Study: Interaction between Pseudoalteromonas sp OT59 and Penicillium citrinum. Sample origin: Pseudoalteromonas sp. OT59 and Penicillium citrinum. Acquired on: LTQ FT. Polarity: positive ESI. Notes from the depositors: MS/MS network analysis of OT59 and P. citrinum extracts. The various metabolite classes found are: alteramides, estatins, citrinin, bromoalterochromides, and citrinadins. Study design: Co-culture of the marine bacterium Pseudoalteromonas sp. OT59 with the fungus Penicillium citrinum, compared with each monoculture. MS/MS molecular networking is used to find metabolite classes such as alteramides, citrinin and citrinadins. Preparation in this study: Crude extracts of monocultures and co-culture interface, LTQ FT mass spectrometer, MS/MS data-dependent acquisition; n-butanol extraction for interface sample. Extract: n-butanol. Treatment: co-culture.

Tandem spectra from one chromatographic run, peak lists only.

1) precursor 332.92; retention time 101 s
221.166[20];275.035[28];276.024[21];277.184[24];287.127[43];288.215[12];289.172[24];290.172[16];295.015[26];297.057[74];304.379[18];305.130[29];314.264[33];315.151[100]

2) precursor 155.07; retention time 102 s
56.951[14];70.028[18];82.060[3];99.076[11];111.032[4];127.036[100];136.027[15];137.099[5];138.071[4];144.867[8];146.029[2]

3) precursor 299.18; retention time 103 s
207.027[33];211.065[25];225.067[26];241.094[12];253.143[65];254.977[23];261.107[17];263.042[100];267.166[17];270.336[21];271.117[55];281.060[70];283.223[32];284.015[21]

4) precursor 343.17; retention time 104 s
221.176[100];227.146[18];238.845[22];269.010[16];281.324[23];283.356[17];285.102[29];296.313[24];299.248[28];305.047[35];307.146[83];325.343[35];327.186[27];333.222[26]

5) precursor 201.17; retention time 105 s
80.879[26];82.949[13];126.867[17];145.081[20];155.055[25];157.023[24];162.943[20];164.117[21];165.051[51];168.854[14];171.028[19];173.006[42];183.057[100];192.035[36]

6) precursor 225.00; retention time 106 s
163.043[11];165.006[17];169.138[20];176.997[15];179.047[37];180.989[69];187.141[9];188.947[45];195.114[25];197.041[100];199.087[10];206.992[73];211.017[9];214.203[12]

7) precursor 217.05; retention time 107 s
80.980[17];144.049[45];145.024[20];156.860[21];161.083[43];171.189[54];173.163[33];175.070[22];180.985[42];184.979[56];187.051[17];189.186[67];199.068[100];207.942[48]

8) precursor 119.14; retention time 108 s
57.069[3];57.965[4];58.994[9];59.992[4];73.083[5];86.987[2];88.092[22];88.950[3];91.050[100];92.947[2];101.075[35];105.103[8];110.036[49];112.065[8]

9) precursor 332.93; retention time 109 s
136.948[15];240.298[20];270.340[18];275.308[22];276.078[38];287.226[43];289.229[37];295.159[21];296.206[22];297.178[58];304.948[51];315.284[100];323.116[24];323.928[23]

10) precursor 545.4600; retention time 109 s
327.351[100];377.431[24];422.391[9];485.425[16];487.381[14];500.291[17];501.425[38];508.558[16];509.422[28];517.469[19];518.606[15];526.421[92];527.434[58];535.742[14]

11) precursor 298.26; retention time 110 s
95.952[6];100.064[6];136.022[12];146.143[25];252.197[11];254.145[9];261.888[100];268.950[14];269.937[16];270.962[12];280.120[14];282.690[15];283.866[20];288.878[93]

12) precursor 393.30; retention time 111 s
114.101[16];278.299[50];332.311[29];333.280[22];347.161[23];350.367[16];357.206[39];358.278[26];364.341[58];365.338[15];374.369[26];375.247[100];376.302[18];383.423[16]

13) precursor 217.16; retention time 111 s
144.107[30];147.138[24];156.957[22];161.092[48];171.026[28];173.214[43];179.022[27];181.176[37];185.074[34];189.131[60];194.049[21];199.064[100];200.115[20];207.855[37]

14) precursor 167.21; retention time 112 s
56.917[2];94.950[18];121.055[17];122.959[21];125.000[4];129.014[12];131.028[100];139.105[11];140.119[4];141.132[2];146.918[2];148.932[25];150.115[5];158.199[8]

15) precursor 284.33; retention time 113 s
189.121[24];238.067[32];240.108[26];246.880[24];247.970[30];249.128[30];254.215[31];255.214[44];256.201[28];262.290[100];266.226[87];267.210[47];268.214[23];274.850[30]

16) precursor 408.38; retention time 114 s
294.329[53];348.223[34];349.292[29];350.281[18];361.448[17];363.273[10];366.378[13];372.352[8];373.291[10];374.402[22];378.999[15];380.261[67];390.304[13];391.366[100]

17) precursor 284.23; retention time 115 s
221.161[58];222.115[37];236.164[48];238.192[36];240.251[59];248.176[40];255.225[82];256.222[57];257.083[35];262.217[62];266.211[100];267.325[31];268.207[37];269.254[66]

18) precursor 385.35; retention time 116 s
128.168[34];163.192[27];234.123[53];287.280[38];295.221[52];325.131[29];327.179[27];339.014[71];341.203[31];347.020[40];349.114[79];362.719[27];367.276[100];375.658[33]

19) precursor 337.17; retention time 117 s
222.966[19];224.020[14];240.851[16];242.102[10];273.246[14];276.888[8];279.116[28];291.224[14];293.232[11];299.141[24];301.079[100];307.236[8];309.068[11];319.083[92]

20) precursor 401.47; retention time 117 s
279.342[100];295.281[21];297.177[38];308.361[19];343.163[21];353.402[22];355.034[20];357.242[20];363.124[27];365.009[68];382.347[29];383.233[82];387.392[49];391.956[34]

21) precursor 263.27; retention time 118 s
116.075[28];120.036[5];205.102[100];217.131[10];219.102[9];225.002[21];227.042[39];231.161[6];234.083[12];235.108[25];245.102[37];246.142[9];248.288[3];254.258[8]

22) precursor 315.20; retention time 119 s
205.030[8];216.894[5];255.120[5];269.118[12];271.130[7];277.081[11];279.074[100];283.237[5];286.313[9];287.259[14];289.900[27];297.137[29];298.166[7];298.894[33]

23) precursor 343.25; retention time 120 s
221.150[100];227.113[8];238.971[12];283.160[13];285.287[10];297.221[16];299.188[11];305.169[13];307.143[33];315.191[10];325.151[42];326.371[11];327.138[16];333.689[10]

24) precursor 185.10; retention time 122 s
80.872[6];86.092[8];105.102[6];128.942[15];139.046[12];141.014[11];147.013[14];149.099[7];154.988[4];156.983[38];158.047[100];165.141[10];167.003[37];176.196[26]

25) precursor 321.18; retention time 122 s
171.056[14];205.096[10];247.174[12];259.148[11];261.215[17];263.183[10];275.197[68];277.202[18];283.115[100];285.143[74];292.242[10];293.055[26];303.229[55];312.307[14]

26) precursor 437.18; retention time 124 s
303.316[68];323.277[81];324.359[26];376.877[85];378.241[29];379.106[66];390.361[30];392.297[45];393.305[47];400.171[25];401.055[87];417.891[37];418.497[75];419.381[100]

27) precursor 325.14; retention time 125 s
179.138[15];204.999[23];214.915[12];222.182[16];265.160[14];267.201[12];279.186[37];281.160[17];287.130[36];289.049[93];297.284[14];306.219[100];307.184[77];316.085[36]

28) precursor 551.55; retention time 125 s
205.171[20];247.245[40];301.186[22];304.227[100];346.228[78];425.342[20];434.408[15];443.368[26];476.348[35];494.233[26];515.289[28];522.202[16];532.361[51];533.300[44]

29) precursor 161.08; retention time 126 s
84.963[6];98.902[100];101.009[9];105.126[3];114.977[28];116.979[15];119.061[4];129.983[2];130.973[3];133.054[32];139.060[4];142.967[9];151.987[4]

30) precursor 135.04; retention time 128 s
57.046[7];62.974[15];74.970[3];78.940[57];88.875[4];90.901[8];92.037[6];92.989[13];95.063[6];98.982[87];104.959[6];106.928[100];111.066[3];116.945[46]

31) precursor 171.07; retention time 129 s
84.911[5];96.957[6];113.038[5];114.971[8];124.991[11];126.034[44];127.116[7];135.051[8];139.072[7];141.007[94];143.022[23];153.049[48];161.147[5];162.101[100]

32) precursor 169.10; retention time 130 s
69.957[28];84.943[10];113.073[10];125.046[26];131.016[100];139.969[7];141.139[37];142.184[9];148.863[6];151.045[58];152.051[19];153.852[6];156.007[7];159.811[27]

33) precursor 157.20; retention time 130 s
84.951[9];102.016[3];111.054[18];113.128[5];114.998[14];121.096[4];124.894[4];126.050[32];129.012[34];130.089[97];137.961[4];138.978[67];142.181[7];148.029[100]

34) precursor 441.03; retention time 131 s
319.295[100];320.374[13];325.324[16];337.097[22];351.155[12];381.236[12];384.348[23];397.356[20];404.998[47];411.272[13];412.482[17];421.893[15];423.313[59];431.187[14]

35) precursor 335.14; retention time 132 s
215.061[23];221.173[12];243.191[12];273.239[12];276.976[21];278.106[19];289.256[34];291.205[79];297.077[18];299.257[100];306.288[12];307.182[24];317.187[86];331.265[19]

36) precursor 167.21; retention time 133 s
95.032[22];97.986[2];121.163[18];123.095[23];125.098[2];129.011[9];131.070[100];134.958[9];137.023[6];137.846[2];139.059[12];141.014[5];148.985[20];150.072[5]

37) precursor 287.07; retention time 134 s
227.157[18];229.044[31];230.192[10];231.147[11];241.008[61];243.240[21];245.114[30];249.108[22];251.007[45];259.043[17];261.024[11];267.036[9];269.118[100];270.091[15]

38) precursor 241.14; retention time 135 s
84.942[5];143.027[4];161.082[3];180.992[9];184.972[3];192.955[3];195.133[14];197.069[6];203.093[4];205.133[100];209.210[3];213.142[11];223.050[89];232.019[3]

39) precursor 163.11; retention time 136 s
81.051[9];88.958[11];101.014[18];104.932[100];107.079[36];116.922[26];118.985[19];121.061[53];126.996[23];132.061[22];133.064[35];135.056[96];145.014[91];154.017[86]

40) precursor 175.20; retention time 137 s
60.017[16];84.933[7];116.044[9];118.925[4];126.987[4];129.036[100];130.074[16];133.166[8];146.140[5];147.086[32];153.163[4];157.032[58];158.120[39];163.999[5]

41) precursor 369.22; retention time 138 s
305.080[16];309.163[20];310.992[70];312.134[36];322.361[20];323.157[22];325.154[32];333.170[55];338.949[18];340.361[21];341.109[21];350.287[86];351.132[100];359.934[17]

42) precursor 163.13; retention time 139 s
88.897[11];100.951[8];104.989[72];107.082[18];116.884[27];119.074[13];120.977[29];127.009[24];132.081[11];133.081[25];135.135[63];145.062[54];147.055[10];154.009[100]

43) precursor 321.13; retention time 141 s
171.016[12];203.158[11];205.209[10];231.134[10];240.058[11];246.938[14];261.189[18];275.269[63];277.217[13];283.141[100];285.138[67];293.007[26];302.313[24];303.215[56]

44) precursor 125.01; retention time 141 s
56.906[16];70.051[47];80.986[27];81.958[24];93.028[20];94.096[13];97.065[100];97.937[15];104.096[21];106.057[14];106.963[64];112.033[16];115.919[76];119.100[19]

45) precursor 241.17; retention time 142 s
84.966[5];143.052[5];161.141[3];179.040[3];181.039[7];192.987[4];195.038[12];197.072[5];202.943[5];205.035[100];213.090[15];221.105[3];223.056[93];232.115[5]

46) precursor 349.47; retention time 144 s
227.176[31];241.119[23];287.168[31];289.108[32];293.162[35];303.132[23];305.161[35];310.999[23];313.083[63];319.314[41];321.172[59];331.274[100];332.149[45];345.387[56]

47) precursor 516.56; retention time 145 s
329.175[8];396.357[17];397.446[4];415.254[5];444.453[10];460.333[6];471.366[4];479.456[9];480.350[7];487.477[100];488.483[51];489.453[5];497.363[13];498.486[12]

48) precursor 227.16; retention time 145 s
86.078[13];119.005[6];142.968[6];167.096[6];179.026[7];181.085[27];183.145[16];191.079[37];195.006[6];197.104[6];199.247[26];209.070[100];210.240[19];218.087[6]

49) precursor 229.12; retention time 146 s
70.021[10];116.052[49];151.049[7];166.963[13];173.166[5];181.038[19];183.048[33];185.091[15];190.923[10];192.053[6];193.045[100];199.092[17];201.101[17];211.050[100]

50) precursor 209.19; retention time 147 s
83.990[11];110.993[14];125.101[21];134.971[11];153.046[33];154.956[12];160.978[29];163.088[67];165.051[39];166.166[15];181.031[100];191.117[89];192.086[15];199.791[13]

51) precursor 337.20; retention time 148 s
223.137[23];224.000[17];240.979[10];273.312[15];277.078[10];279.124[38];291.184[20];293.143[18];299.221[38];301.131[100];308.232[28];309.228[17];317.018[15];319.146[88]

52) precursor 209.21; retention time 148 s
125.094[41];134.979[20];153.101[24];160.966[44];163.123[62];165.028[31];167.160[12];170.922[16];172.792[66];181.046[91];190.972[100];192.103[19];194.245[16];196.965[12]

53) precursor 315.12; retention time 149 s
136.098[8];268.267[5];269.174[9];277.008[11];279.084[100];283.196[4];286.333[6];287.159[8];289.707[22];296.289[25];297.126[24];298.778[47];305.212[8];305.987[7]

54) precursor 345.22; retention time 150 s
253.171[11];271.022[8];287.141[14];288.187[91];289.138[34];299.252[100];301.210[14];305.749[8];307.128[15];309.155[50];313.013[14];317.028[35];327.099[93];328.224[11]

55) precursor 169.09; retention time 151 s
70.042[70];74.921[7];113.071[15];124.130[16];125.099[38];126.983[7];131.064[78];132.991[10];135.125[7];141.058[94];143.054[9];149.075[11];151.019[100];152.110[28]

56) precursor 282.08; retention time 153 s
86.076[23];132.139[41];180.234[22];235.282[48];237.262[39];238.291[24];245.923[100];254.959[24];263.230[22];264.200[43];265.083[35];266.062[39];267.863[50];277.320[28]

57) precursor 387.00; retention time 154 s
221.127[34];265.192[42];279.192[47];325.177[33];328.202[49];329.180[29];342.130[38];343.134[51];348.179[32];350.257[48];351.135[53];359.169[25];368.245[100];369.250[84]

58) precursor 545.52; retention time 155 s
290.245[15];327.341[16];485.403[18];486.721[12];500.456[23];501.395[44];507.221[12];509.077[27];516.505[12];517.608[18];518.628[11];526.475[100];527.491[50];535.613[31]

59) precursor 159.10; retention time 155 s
84.887[100];90.899[8];98.889[35];103.067[7];104.099[9];112.946[11];115.074[6];117.032[4];130.041[65];131.044[54];132.105[16];141.043[24];144.096[7];149.860[8]

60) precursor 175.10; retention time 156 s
59.944[8];84.981[11];114.871[5];116.066[7];127.023[5];128.970[100];130.045[18];131.054[6];133.111[8];139.059[5];147.079[42];157.018[47];158.151[28];165.804[9]
